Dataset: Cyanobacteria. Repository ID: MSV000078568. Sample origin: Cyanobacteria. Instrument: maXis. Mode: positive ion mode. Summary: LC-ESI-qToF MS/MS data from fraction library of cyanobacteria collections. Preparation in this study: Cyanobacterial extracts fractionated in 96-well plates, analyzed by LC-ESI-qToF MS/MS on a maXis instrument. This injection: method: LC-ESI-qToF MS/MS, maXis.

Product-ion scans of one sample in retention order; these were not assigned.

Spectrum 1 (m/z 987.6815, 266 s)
[216.1070 [34] 217.0828 [64] 233.1102 [35] 239.0937 [33] 245.1135 [171] 246.1155 [30] 257.1123 [197] 258.1111 [39] 335.1945 [40] 341.2073 [262] 342.2094 [37] 353.2015 [38] 354.2049 [42] 357.1493 [117] 359.2177 [999] 360.2210 [191] 361.2251 [31] 668.4459 [54] 669.4501 [81] 672.4373 [46] 673.4642 [592] 674.4674 [214] 675.4099 [39] 675.4692 [52] 677.4380 [41]]

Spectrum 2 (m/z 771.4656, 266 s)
[95.0830 [470] 134.0272 [500] 149.0877 [451] 153.1418 [519] 159.0726 [578] 175.0331 [451] 203.1806 [509] 208.0983 [460] 235.1269 [705] 279.1425 [480] 295.2334 [509] 323.1799 [451] 332.1653 [480] 337.2407 [441] 338.2375 [999] 341.2124 [490] 352.1733 [500] 395.2969 [568] 399.9860 [607] 412.2775 [470] 412.3183 [715] 414.1836 [500] 421.2250 [490] 422.3741 [460] 424.1959 [451] 450.2585 [470] 456.2104 [451] 458.2487 [451] 477.1851 [509] 478.2770 [470] 479.3135 [519] 494.2967 [539] 568.2601 [529] 571.2626 [470] 668.3953 [470] 721.3936 [490]]

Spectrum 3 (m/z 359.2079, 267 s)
[99.0812 [182] 105.0711 [209] 109.1080 [178] 119.0851 [186] 133.0149 [151] 137.0541 [159] 146.0360 [174] 170.1301 [155] 172.1166 [186] 174.0360 [201] 183.1399 [197] 185.1467 [197] 187.0636 [182] 192.1143 [159] 199.1517 [182] 203.0662 [159] 205.0807 [283] 215.0953 [290] 217.0800 [465] 218.2007 [170] 223.0668 [225] 229.0797 [349] 232.1741 [186] 245.1119 [438] 245.2260 [163] 255.1079 [155] 257.1119 [999] 258.1241 [298] 316.2146 [163] 319.2107 [178] 325.7137 [217] 341.2047 [523] 342.2071 [228] 353.1973 [194] 357.1495 [163] 357.2997 [290]]

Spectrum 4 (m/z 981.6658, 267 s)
[203.0639 [56] 211.0638 [256] 213.0714 [51] 229.0748 [250] 239.0950 [233] 240.0977 [63] 247.0843 [144] 257.1062 [437] 275.1161 [260] 335.1888 [495] 336.1943 [118] 341.2061 [190] 353.1993 [999] 354.2029 [268] 355.2094 [56] 357.1498 [100] 359.2172 [316] 369.1961 [79] 371.1615 [130] 371.2100 [483] 372.2144 [51] 383.1716 [61] 411.2039 [180] 412.2073 [71] 507.2998 [112] 508.3002 [124] 529.2833 [100] 535.3355 [170] 536.3331 [60] 631.4233 [127] 632.4228 [56] 667.4453 [888] 668.4481 [422] 669.4462 [92] 671.3923 [59] 673.4611 [156]]

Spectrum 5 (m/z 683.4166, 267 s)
[128.0645 [85] 166.0965 [171] 177.1242 [197] 195.0914 [150] 207.0995 [888] 208.1037 [203] 213.1110 [90] 235.1297 [431] 236.1310 [158] 257.0691 [115] 265.2752 [84] 319.2237 [589] 320.2257 [111] 321.2411 [122] 332.1389 [91] 337.2396 [104] 341.2072 [295] 342.2056 [83] 343.2189 [94] 345.2592 [88] 347.1813 [85] 359.2140 [136] 367.2435 [999] 368.2533 [304] 369.1734 [90] 371.1585 [174] 372.2161 [99] 389.2267 [98] 391.2022 [85] 391.2415 [111] 482.2186 [84] 595.2895 [88] 597.3229 [91] 644.3615 [101] 679.4695 [106] 680.4385 [101]]

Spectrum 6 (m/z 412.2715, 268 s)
[107.0491 [66] 157.0979 [75] 174.1279 [67] 174.9931 [65] 185.0761 [100] 189.1766 [86] 190.1414 [69] 198.0984 [85] 201.0183 [66] 208.1035 [73] 217.0695 [94] 238.1747 [83] 265.0580 [77] 279.2315 [115] 281.1872 [65] 286.1687 [65] 299.1836 [65] 303.2270 [225] 304.2348 [91] 310.1769 [408] 311.1358 [108] 311.1828 [172] 335.1929 [65] 337.2342 [999] 338.2390 [92] 352.3927 [66] 356.2930 [67] 369.1680 [122] 370.1743 [100] 383.2252 [79] 384.2073 [78] 393.2722 [102] 396.3293 [70] 409.3278 [69] 410.1513 [180] 410.2950 [65]]

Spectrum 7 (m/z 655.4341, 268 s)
[177.1255 [56] 207.0989 [287] 208.1020 [81] 235.1313 [163] 236.1310 [73] 319.2242 [77] 337.2354 [999] 338.2385 [595] 339.2410 [107] 340.2424 [33] 341.2069 [444] 342.2087 [74] 343.2180 [46] 359.2177 [85] 361.1926 [51] 361.2351 [50] 362.2998 [32] 363.2129 [111] 363.2483 [33] 364.2172 [31]]

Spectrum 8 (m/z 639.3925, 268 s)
[114.9023 [109] 155.1084 [111] 177.1251 [107] 181.1223 [109] 182.0292 [101] 195.1442 [111] 199.0647 [138] 199.0899 [154] 207.0976 [152] 211.0598 [115] 229.0751 [136] 235.1303 [185] 244.1462 [113] 251.1370 [160] 276.1304 [127] 289.1257 [101] 319.2227 [339] 320.1946 [136] 320.2302 [308] 321.2352 [537] 322.2100 [222] 322.2432 [234] 323.2223 [123] 325.2554 [134] 337.2352 [483] 338.2378 [582] 341.2067 [999] 342.2103 [403] 343.2215 [202] 353.1996 [171] 363.2146 [257] 363.2486 [134] 365.2322 [115] 392.2467 [109] 636.3990 [129] 637.3403 [123]]

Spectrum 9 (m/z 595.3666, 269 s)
[135.1185 [129] 149.0970 [107] 166.0632 [113] 184.1082 [119] 189.1273 [109] 200.1054 [107] 217.1641 [107] 219.0041 [107] 243.1220 [105] 267.1328 [111] 270.3109 [155] 279.2319 [248] 281.2407 [143] 284.2629 [107] 287.1932 [105] 301.1441 [207] 302.1536 [123] 303.1508 [161] 307.2573 [161] 317.2116 [151] 319.1826 [135] 319.2254 [999] 319.2694 [123] 320.2301 [185] 337.2309 [248] 341.2049 [165] 345.2224 [135] 351.2177 [119] 360.0524 [119] 405.3328 [105] 417.2911 [107] 422.3357 [107] 436.7857 [113] 509.2709 [246] 593.2847 [105] 593.4796 [203]]

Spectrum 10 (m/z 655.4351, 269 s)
[111.0815 [30] 153.0946 [45] 177.1221 [31] 207.0989 [325] 208.1031 [131] 212.1601 [32] 223.1353 [43] 229.0852 [103] 235.1292 [105] 236.1358 [37] 270.3134 [79] 276.1895 [40] 319.2267 [47] 337.2354 [995] 338.2387 [656] 339.2419 [151] 340.2480 [65] 341.2059 [999] 342.2098 [274] 343.1799 [58] 343.2202 [123] 344.2209 [38] 358.2474 [34] 359.1767 [30] 359.2181 [140] 360.2184 [68] 361.2352 [109] 363.2123 [156] 363.2471 [101] 364.2187 [37] 364.2514 [42] 364.2769 [54] 652.5145 [40] 653.3204 [31]]

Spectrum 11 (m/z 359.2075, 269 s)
[106.0732 [92] 133.0631 [94] 145.0224 [90] 189.1575 [88] 190.0976 [90] 193.0784 [85] 197.1458 [85] 215.0542 [87] 216.1036 [100] 217.0775 [151] 227.1101 [90] 229.0810 [999] 231.1169 [126] 239.0572 [92] 244.1121 [94] 245.1090 [407] 257.1098 [268] 258.1142 [85] 263.1432 [92] 273.1914 [90] 279.1617 [88] 279.2261 [92] 301.1372 [130] 319.2303 [122] 322.3066 [138] 323.2471 [100] 335.1758 [155] 339.3600 [88] 340.1782 [88] 341.2059 [970] 342.2094 [88] 353.1926 [118] 356.2893 [145] 357.0938 [90] 357.1462 [114] 357.2007 [165]]

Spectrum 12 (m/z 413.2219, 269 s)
[185.1317 [79] 198.0873 [80] 199.0919 [82] 207.1013 [313] 211.1495 [87] 213.1382 [85] 228.0228 [84] 229.0630 [85] 235.1317 [138] 241.1526 [82] 251.1767 [85] 253.1915 [106] 259.1100 [79] 262.1111 [98] 281.2312 [79] 282.3366 [84] 303.2293 [459] 304.2322 [170] 310.1768 [528] 311.1757 [125] 313.2240 [98] 320.2161 [79] 335.1887 [124] 337.2361 [999] 338.2380 [193] 339.2328 [82] 353.1996 [138] 359.2597 [84] 365.1652 [93] 374.3119 [85] 377.2790 [90] 383.2193 [530] 384.2383 [175] 394.2629 [88] 411.2906 [90] 411.4044 [82]]

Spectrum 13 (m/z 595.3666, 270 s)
[116.9938 [220] 149.0215 [244] 156.0774 [248] 169.1238 [253] 177.1344 [281] 194.1053 [235] 207.1002 [324] 211.0708 [244] 215.0393 [253] 215.0870 [263] 217.1342 [235] 243.1173 [385] 251.2342 [235] 254.1069 [225] 261.2217 [225] 263.1231 [239] 263.1458 [267] 279.2309 [394] 283.2127 [230] 297.1686 [230] 301.1440 [375] 313.2301 [324] 319.2213 [999] 320.2269 [319] 332.1744 [352] 336.2080 [248] 337.2445 [267] 338.2408 [478] 342.2010 [366] 351.2030 [370] 399.2221 [263] 467.3166 [225] 509.2722 [455] 544.3309 [230] 546.3342 [225] 593.3835 [389]]

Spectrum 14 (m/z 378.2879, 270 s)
[97.0685 [106] 113.0978 [104] 155.0062 [100] 164.1038 [90] 178.1212 [172] 236.1420 [98] 237.1064 [92] 239.2166 [96] 260.1420 [119] 262.1767 [124] 263.1587 [106] 264.1950 [106] 266.1602 [113] 269.1419 [236] 269.1854 [90] 270.2281 [98] 275.1788 [211] 276.1920 [999] 277.1965 [232] 279.2299 [113] 287.1599 [122] 301.1366 [155] 318.2430 [113] 319.2045 [96] 333.2381 [121] 335.1863 [100] 338.2649 [187] 349.1525 [104] 360.2854 [132] 361.2905 [122] 362.3134 [94] 363.2990 [107] 367.1636 [113] 376.2155 [124] 376.2473 [249] 376.3094 [166]]

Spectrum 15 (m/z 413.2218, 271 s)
[131.0865 [102] 135.0793 [115] 145.0967 [96] 156.9950 [96] 159.1144 [89] 177.1265 [85] 183.0694 [112] 189.1186 [92] 195.1771 [98] 197.0865 [85] 207.0963 [458] 217.0784 [90] 235.1276 [283] 247.0777 [85] 248.1771 [96] 250.1658 [104] 279.1975 [89] 281.1789 [100] 282.1819 [92] 283.2060 [87] 303.2263 [289] 310.1695 [127] 335.2592 [110] 337.2340 [999] 338.2380 [252] 347.1619 [90] 358.7910 [104] 369.1664 [110] 378.2727 [98] 379.2973 [87] 383.2227 [271] 384.2247 [92] 385.2212 [98] 410.2882 [94] 410.3744 [87] 411.2975 [127]]

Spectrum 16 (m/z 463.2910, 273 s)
[105.0665 [327] 111.0443 [470] 125.0968 [386] 127.0349 [336] 129.0478 [445] 183.0959 [487] 186.0829 [420] 191.1078 [479] 193.0802 [353] 197.1308 [370] 199.1227 [370] 207.0959 [344] 215.0914 [512] 248.1389 [403] 270.3093 [403] 270.8233 [336] 271.1346 [378] 272.2467 [512] 279.1537 [361] 281.2260 [319] 299.0911 [403] 300.2384 [319] 337.1569 [999] 345.2338 [378] 362.2292 [378] 365.2698 [344] 366.1491 [327] 368.2124 [327] 376.2418 [370] 384.2290 [327] 408.3359 [378] 419.1696 [764] 438.8325 [462] 444.3115 [378] 447.3162 [504] 461.3113 [361]]

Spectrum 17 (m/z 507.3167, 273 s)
[141.0587 [136] 149.0938 [117] 155.1050 [120] 166.0962 [128] 177.1247 [164] 179.0659 [217] 194.0965 [159] 195.1322 [125] 200.1069 [115] 207.0977 [999] 208.1008 [146] 211.0646 [117] 217.1190 [141] 218.0879 [133] 230.1159 [133] 235.1287 [125] 236.1201 [117] 239.0899 [209] 257.9854 [128] 259.0607 [154] 259.1077 [138] 260.1350 [138] 291.1921 [284] 292.2055 [128] 293.1999 [120] 309.2003 [264] 319.2241 [339] 321.2536 [123] 337.2275 [357] 347.1797 [125] 352.2118 [117] 368.2201 [151] 421.2126 [154] 453.3222 [125] 463.2094 [227] 505.3184 [183]]

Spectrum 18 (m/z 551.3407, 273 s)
[119.0889 [184] 140.0841 [147] 154.9687 [140] 171.0677 [154] 179.0811 [210] 191.0831 [184] 195.0850 [160] 196.1679 [194] 207.0954 [164] 215.0943 [147] 235.1271 [137] 246.1520 [150] 247.1085 [174] 250.0614 [167] 257.0975 [134] 291.1993 [134] 301.1806 [154] 324.1156 [144] 326.9382 [177] 335.1986 [251] 336.2161 [150] 351.1778 [137] 359.1711 [170] 361.2488 [144] 369.2061 [167] 369.6805 [160] 442.3041 [170] 445.3651 [180] 466.2370 [147] 477.2902 [190] 503.1604 [144] 531.6667 [147] 548.3399 [140] 548.8387 [184] 549.2672 [164] 549.3152 [999]]

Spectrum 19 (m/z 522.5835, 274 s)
[127.1218 [704] 133.1107 [720] 135.0813 [933] 155.1026 [770] 163.0725 [786] 165.1250 [868] 167.0617 [737] 178.0970 [638] 199.1564 [819] 222.9677 [655] 229.1261 [704] 231.0492 [671] 239.1945 [671] 241.0296 [720] 259.2049 [851] 270.3133 [753] 290.1745 [655] 325.1305 [720] 335.1877 [999] 340.6943 [720] 342.2206 [655] 349.2261 [983] 353.2039 [671] 362.7518 [868] 369.1870 [671] 377.2733 [884] 457.2889 [851] 459.2105 [671] 477.2902 [704] 477.3467 [770] 498.6035 [655] 508.3213 [720] 519.3250 [737] 519.3658 [671] 519.8310 [753] 520.3293 [802]]

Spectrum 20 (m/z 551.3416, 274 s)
[161.1012 [158] 177.0971 [177] 186.0896 [180] 230.0823 [162] 230.9344 [221] 232.1398 [274] 235.1250 [162] 239.0162 [173] 243.1139 [154] 246.1460 [214] 255.1514 [195] 257.1807 [162] 275.1068 [169] 281.0393 [165] 281.1928 [173] 283.2692 [206] 325.1016 [165] 351.1700 [327] 356.2315 [255] 359.2506 [162] 376.3270 [154] 422.1867 [165] 425.2116 [173] 459.3004 [173] 476.1215 [203] 478.5436 [162] 481.2120 [162] 482.3391 [188] 483.3640 [165] 485.7196 [158] 519.3284 [255] 536.3217 [203] 548.3063 [218] 548.3501 [162] 549.3149 [999] 549.4702 [195]]

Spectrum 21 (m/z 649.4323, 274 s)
[158.9636 [209] 181.1219 [209] 205.0817 [220] 207.0949 [247] 211.0040 [253] 219.1004 [286] 228.0399 [258] 235.1304 [214] 255.1387 [297] 257.1072 [214] 275.1215 [269] 278.1439 [242] 299.0052 [253] 310.2847 [242] 319.1934 [231] 323.2557 [209] 324.1445 [286] 337.2331 [999] 338.1388 [242] 338.2083 [401] 347.0353 [220] 347.1573 [269] 348.3380 [231] 350.1308 [236] 357.0772 [324] 367.2089 [220] 378.2252 [214] 381.7092 [247] 430.9012 [225] 497.9552 [302] 536.4277 [214] 545.2935 [225] 602.1393 [214] 638.6323 [258] 646.5334 [236] 647.4229 [373]]

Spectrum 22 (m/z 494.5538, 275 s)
[132.0954 [966] 156.9848 [999] 158.9586 [622] 176.1158 [622] 183.1440 [655] 185.1189 [688] 189.1047 [786] 193.1246 [688] 197.1421 [737] 205.1530 [737] 239.0962 [688] 242.2773 [934] 245.2287 [885] 258.1327 [770] 263.1228 [638] 267.0991 [721] 268.0042 [671] 270.3128 [721] 294.9339 [671] 295.2257 [688] 299.1773 [737] 323.1455 [721] 333.2086 [737] 359.2167 [655] 367.2203 [770] 398.2359 [638] 403.2083 [671] 418.8684 [671] 425.3128 [803] 435.2710 [655] 449.1836 [671] 453.3053 [622] 458.8867 [671] 491.2492 [638] 491.3286 [638] 492.4056 [934]]

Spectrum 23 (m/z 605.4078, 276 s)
[93.8810 [706] 125.0258 [679] 153.1261 [506] 189.0938 [533] 198.0515 [520] 261.1218 [719] 262.1810 [599] 263.1584 [520] 279.1773 [706] 288.1813 [546] 306.1651 [493] 312.0791 [559] 324.8654 [506] 341.1946 [573] 362.9915 [533] 367.2435 [586] 371.2209 [626] 377.2420 [640] 378.2318 [826] 393.1368 [626] 433.2017 [506] 433.7735 [520] 447.3000 [946] 491.1524 [613] 497.9156 [493] 501.2654 [719] 502.8308 [533] 511.0495 [666] 565.3849 [692] 567.1279 [626] 569.3911 [599] 570.3508 [666] 590.3010 [546] 590.5815 [640] 603.4160 [999] 603.8357 [706]]

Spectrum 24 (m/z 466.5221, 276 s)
[121.0585 [245] 141.1393 [209] 150.0848 [299] 151.0715 [227] 175.0715 [341] 177.1131 [221] 182.0715 [311] 212.2028 [263] 219.0475 [209] 225.0443 [221] 236.1418 [209] 237.1062 [257] 239.1487 [251] 244.0490 [233] 247.0807 [233] 253.1431 [239] 265.1576 [299] 267.1318 [239] 300.0974 [227] 329.2315 [209] 339.7843 [251] 366.1420 [227] 377.1848 [311] 393.2275 [215] 401.2047 [245] 419.1620 [233] 422.2401 [311] 425.0792 [221] 436.2975 [317] 441.8277 [245] 450.2716 [179] 451.2784 [186] 462.0604 [227] 463.1434 [239] 463.3036 [946] 464.2991 [999]]

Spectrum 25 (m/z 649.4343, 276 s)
[163.1134 [437] 163.1363 [401] 175.0372 [401] 175.1136 [330] 195.1102 [321] 207.0991 [366] 225.0682 [419] 245.1510 [366] 259.0739 [375] 261.2119 [339] 263.2392 [375] 265.0701 [330] 265.1382 [366] 281.0561 [419] 292.1889 [312] 315.1915 [392] 332.9255 [330] 335.2141 [401] 337.2333 [999] 342.2101 [410] 355.2144 [330] 359.2245 [375] 364.2782 [312] 368.1785 [312] 378.2370 [312] 379.2286 [321] 438.2996 [410] 483.9669 [473] 503.2906 [366] 512.2876 [473] 536.2897 [366] 596.7161 [490] 610.7466 [321] 618.3351 [419] 628.3132 [339] 647.3575 [348]]

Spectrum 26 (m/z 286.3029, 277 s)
[105.0686 [61] 123.0947 [72] 151.1472 [64] 173.0284 [64] 203.8748 [58] 213.0704 [56] 219.0620 [62] 220.9370 [64] 223.1485 [56] 229.0887 [86] 230.0912 [80] 241.0760 [52] 241.8863 [56] 243.1385 [65] 251.0349 [68] 268.2941 [49] 269.1424 [49] 282.2784 [89] 284.3297 [999]]

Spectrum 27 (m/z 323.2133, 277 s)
[109.0680 [70] 125.0568 [76] 133.0969 [78] 135.1161 [94] 137.0597 [455] 139.0425 [70] 147.1246 [81] 165.0918 [148] 173.0912 [70] 174.9870 [87] 179.0518 [96] 179.0944 [80] 181.1245 [81] 185.1269 [81] 189.1565 [83] 203.1776 [70] 207.1739 [150] 208.0910 [85] 219.1448 [76] 221.1516 [105] 223.1685 [70] 231.1742 [87] 232.1721 [81] 247.1680 [70] 249.1832 [130] 250.1896 [101] 258.1581 [69] 263.0935 [105] 277.1793 [999] 278.1798 [179] 279.9457 [69] 303.1909 [85] 305.2480 [343] 307.2523 [87] 321.2371 [200] 321.3303 [80]]

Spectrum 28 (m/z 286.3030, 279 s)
[105.0709 [39] 119.0805 [47] 137.1320 [47] 137.1576 [55] 138.0238 [45] 141.1300 [37] 155.1773 [51] 165.1254 [51] 181.0767 [52] 191.2184 [38] 193.1941 [47] 209.0948 [93] 209.1149 [46] 210.1033 [45] 213.1232 [39] 220.9337 [102] 224.9535 [38] 229.0875 [64] 233.9328 [37] 252.1468 [43] 253.1669 [50] 255.1105 [36] 257.1492 [61] 266.0305 [43] 267.1581 [53] 267.2232 [45] 268.3053 [44] 269.3018 [63] 277.0301 [66] 284.0944 [44] 284.2952 [89] 284.3306 [999]]

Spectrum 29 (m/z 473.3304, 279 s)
[97.0627 [803] 132.9388 [964] 133.0628 [678] 157.0998 [696] 161.1066 [910] 173.0916 [624] 173.1296 [732] 176.1399 [749] 191.0670 [696] 192.1084 [821] 232.0674 [642] 235.1308 [999] 303.1570 [749] 309.0594 [696] 309.2344 [678] 315.1812 [821] 331.1306 [678] 336.1877 [821] 363.2574 [910] 364.3204 [767] 371.1830 [821] 378.2336 [714] 388.8513 [767] 397.2561 [910] 411.1732 [660] 415.3164 [803] 423.3117 [624] 425.2602 [642] 435.2759 [696] 453.1750 [803] 455.3385 [696] 470.2971 [696] 471.2490 [678] 471.3186 [642]]

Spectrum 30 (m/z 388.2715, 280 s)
[101.0763 [374] 111.0793 [374] 149.0214 [383] 158.0670 [358] 194.1168 [408] 203.1459 [374] 206.0241 [433] 207.2171 [416] 211.1407 [366] 220.1512 [425] 221.1357 [358] 234.1799 [458] 259.1675 [425] 262.0626 [374] 262.1893 [366] 274.1710 [433] 277.1465 [441] 284.2022 [433] 285.1593 [400] 288.1955 [691] 289.2004 [450] 313.2026 [374] 317.1982 [899] 325.3409 [450] 340.3431 [408] 347.7376 [433] 369.2344 [508] 369.3071 [366] 374.3078 [441] 385.2581 [441] 385.3306 [666] 386.1798 [425] 386.2600 [666] 386.2957 [508] 386.3387 [999] 386.4073 [500]]
